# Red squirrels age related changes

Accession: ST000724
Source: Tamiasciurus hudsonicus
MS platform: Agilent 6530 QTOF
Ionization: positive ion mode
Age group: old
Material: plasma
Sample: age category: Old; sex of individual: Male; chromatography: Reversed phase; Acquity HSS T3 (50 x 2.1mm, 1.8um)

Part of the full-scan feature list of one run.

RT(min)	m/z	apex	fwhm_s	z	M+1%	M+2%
0.65	114.046	1.2e4	3	-	-	-
0.65	223.070	9.7e3	3	-	-	-
0.65	172.035	7.4e3	3	-	-	-
0.66	150.054	1.9e4	4	-	-	-
0.66	90.036	1.4e4	4	-	-	-
0.66	320.207	1.1e4	3	-	-	-
0.66	129.044	8.1e3	4	-	-	-
0.66	176.019	3.9e3	3	-	-	-
0.66	155.036	3.9e3	3	-	-	-
0.66	145.027	3.9e3	4	-	-	-
0.66	104.050	3.4e3	3	-	-	-
0.67	195.145	1.9e4	3	-	-	-
0.67	276.097	1.3e4	3	-	-	-
0.67	237.158	1.1e4	3	-	-	-
0.67	164.070	1.1e4	3	-	-	-
0.67	173.066	6.1e3	3	-	-	-
0.67	178.045	5.0e3	3	-	-	-
0.67	177.135	4.5e3	3	-	-	-
0.67	493.027	3.3e3	3	-	-	-
0.68	427.076	9.6e3	4	-	-	-
0.68	161.068	6.7e3	2	-	-	-
0.68	349.076	6.5e3	4	-	-	-
0.68	449.057	6.2e3	4	-	-	-
0.68	527.140	5.3e3	3	-	-	-
0.68	594.180	3.9e3	2	-	-	-
0.69	268.031	1.5e4	3	-	-	-
0.69	128.086	1.4e4	3	-	-	-
0.69	324.094	1.2e4	3	1	23	-
0.69	143.095	7.6e3	3	-	-	-
0.69	286.101	6.7e3	3	-	-	-
0.69	139.032	6.3e3	3	-	-	-
0.69	397.112	6.0e3	4	-	-	-
0.69	267.038	5.8e3	3	-	-	-
0.69	423.045	5.2e3	5	-	-	-
0.69	161.111	4.3e3	3	-	-	-
0.69	150.976	3.4e3	3	-	-	-
0.69	265.189	4.4e3	3	-	-	-
0.71	212.964	5.2e3	3	-	-	-
0.72	253.069	3.6e3	3	-	-	-
0.72	64.998	3.4e3	3	-	-	-
